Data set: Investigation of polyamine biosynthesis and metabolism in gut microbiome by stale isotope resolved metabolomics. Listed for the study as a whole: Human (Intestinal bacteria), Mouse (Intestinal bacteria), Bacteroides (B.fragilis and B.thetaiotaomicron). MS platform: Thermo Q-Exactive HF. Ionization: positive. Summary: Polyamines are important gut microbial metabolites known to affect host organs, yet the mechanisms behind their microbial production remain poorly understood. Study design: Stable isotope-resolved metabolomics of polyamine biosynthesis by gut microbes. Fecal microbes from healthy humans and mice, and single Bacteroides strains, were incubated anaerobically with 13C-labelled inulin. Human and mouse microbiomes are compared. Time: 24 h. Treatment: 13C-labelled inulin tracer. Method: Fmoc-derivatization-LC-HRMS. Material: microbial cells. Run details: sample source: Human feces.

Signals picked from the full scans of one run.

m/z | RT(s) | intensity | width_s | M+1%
797.2159 | 404 | 7.8e5 | 5 | -
167.0560 | 404 | 6.7e5 | 8 | -
87.0809 | 404 | 8.4e5 | 18 | -
81.0704 | 405 | 2.3e6 | 9 | -
137.1322 | 405 | 9.4e5 | 14 | 14
136.0214 | 405 | 1.8e6 | 2 | -
804.3911 | 405 | 9.3e5 | 6 | 49
211.1801 | 406 | 8.0e5 | 5 | 18
130.1542 | 406 | 1.2e6 | 14 | -
211.0750 | 406 | 5.5e5 | 7 | 16
136.0214 | 407 | 1.8e6 | 3 | -
114.0915 | 407 | 2.9e6 | 7 | -
104.0497 | 407 | 2.6e6 | 3 | -
466.1967 | 407 | 2.0e6 | 8 | 28
139.1116 | 407 | 1.6e6 | 4 | -
164.0421 | 407 | 6.3e5 | 8 | -
232.1902 | 407 | 5.3e5 | 5 | -
165.0697 | 408 | 2.3e6 | 11 | 16
80.0500 | 408 | 1.4e6 | 22 | -
193.0646 | 408 | 9.7e5 | 10 | 18
149.0447 | 408 | 5.1e5 | 1 | -
114.0914 | 408 | 2.9e6 | 1 | -
130.1542 | 408 | 1.2e6 | 8 | -
130.1548 | 408 | 1.1e6 | 4 | -
173.1646 | 408 | 6.0e5 | 5 | -
139.1115 | 409 | 1.8e6 | 2 | -
85.0653 | 409 | 8.9e5 | 3 | -
234.0909 | 409 | 7.5e5 | 5 | 21
412.1859 | 409 | 6.7e5 | 6 | 33
139.1115 | 410 | 1.9e6 | 11 | -
102.1280 | 410 | 1.6e6 | 5 | -
292.0963 | 410 | 7.0e5 | 6 | -
114.0915 | 410 | 3.0e6 | 2 | -
656.2559 | 410 | 2.9e6 | 6 | 49
662.2765 | 410 | 1.4e6 | 6 | 52
680.2443 | 410 | 6.5e5 | 7 | 47
149.0447 | 410 | 5.3e5 | 4 | -
104.0497 | 412 | 3.1e6 | 2 | 8
385.1209 | 412 | 1.3e6 | 7 | -
135.1166 | 412 | 1.2e6 | 85 | -
143.1428 | 412 | 9.4e5 | 131 | -
130.1630 | 412 | 1.3e6 | 26 | -
334.2945 | 412 | 8.3e5 | 5 | 20
136.0214 | 413 | 1.9e6 | 10 | -
452.2174 | 413 | 1.3e6 | 10 | -
458.2737 | 413 | 7.4e5 | 5 | 37
454.2604 | 413 | 1.8e6 | 6 | 39
362.3257 | 413 | 1.8e6 | 6 | -
456.2672 | 413 | 1.6e6 | 6 | 34
452.2536 | 413 | 9.5e5 | 6 | 45
186.2214 | 413 | 6.2e5 | 6 | -
290.2685 | 413 | 2.7e6 | 5 | -
91.0394 | 413 | 1.6e6 | 6 | -
408.1910 | 413 | 8.5e5 | 6 | -
269.0374 | 413 | 5.8e5 | 7 | -
89.0601 | 414 | 3.1e6 | 5 | -
104.0497 | 414 | 2.7e6 | 2 | -
137.1322 | 414 | 8.9e5 | 34 | -
246.1518 | 414 | 7.2e5 | 13 | 15
149.0447 | 414 | 5.2e5 | 3 | -
444.1857 | 414 | 9.8e5 | 6 | -
516.2070 | 414 | 6.9e5 | 6 | 32
123.0805 | 414 | 6.6e5 | 20 | -
421.1097 | 414 | 5.3e5 | 5 | 19
265.0702 | 415 | 6.7e5 | 5 | -
399.1279 | 416 | 6.2e5 | 5 | 22
102.0916 | 416 | 7.4e5 | 23 | -
243.2062 | 416 | 5.2e5 | 6 | -
89.0601 | 417 | 3.0e6 | 2 | -
114.0915 | 417 | 2.9e6 | 10 | -
87.0445 | 417 | 8.7e5 | 21 | -
89.0601 | 418 | 2.9e6 | 2 | -
87.0445 | 418 | 1.1e6 | 1 | -
253.1922 | 418 | 6.7e5 | 5 | -
399.1818 | 419 | 9.8e5 | 6 | -
252.1888 | 419 | 6.8e5 | 5 | -
247.1721 | 419 | 6.6e5 | 7 | 27
251.1851 | 419 | 6.2e5 | 10 | -
104.0497 | 419 | 3.1e6 | 6 | 8
101.0964 | 419 | 1.7e6 | 32 | -
91.0394 | 419 | 1.6e6 | 1 | -
254.1956 | 419 | 1.1e6 | 4 | -
256.2023 | 419 | 8.4e5 | 5 | 24
255.1990 | 419 | 6.8e5 | 4 | -
383.1593 | 420 | 8.8e5 | 7 | 25
150.0394 | 420 | 6.1e5 | 2 | -
113.0962 | 420 | 6.9e5 | 52 | -
458.1904 | 421 | 6.4e5 | 5 | 46
131.1648 | 421 | 5.5e5 | 41 | -
81.0704 | 421 | 2.5e6 | 14 | -
102.1280 | 421 | 1.6e6 | 11 | -
106.0865 | 421 | 1.3e6 | 4 | -
195.0802 | 421 | 1.1e6 | 7 | -
88.0761 | 421 | 5.4e5 | 15 | -
89.0601 | 421 | 3.0e6 | 3 | -
104.0497 | 421 | 2.1e6 | 3 | -
79.0548 | 421 | 1.8e6 | 3 | -
238.0858 | 421 | 7.5e5 | 7 | 20
136.0214 | 422 | 1.8e6 | 6 | 11
284.1642 | 422 | 1.4e6 | 6 | 29
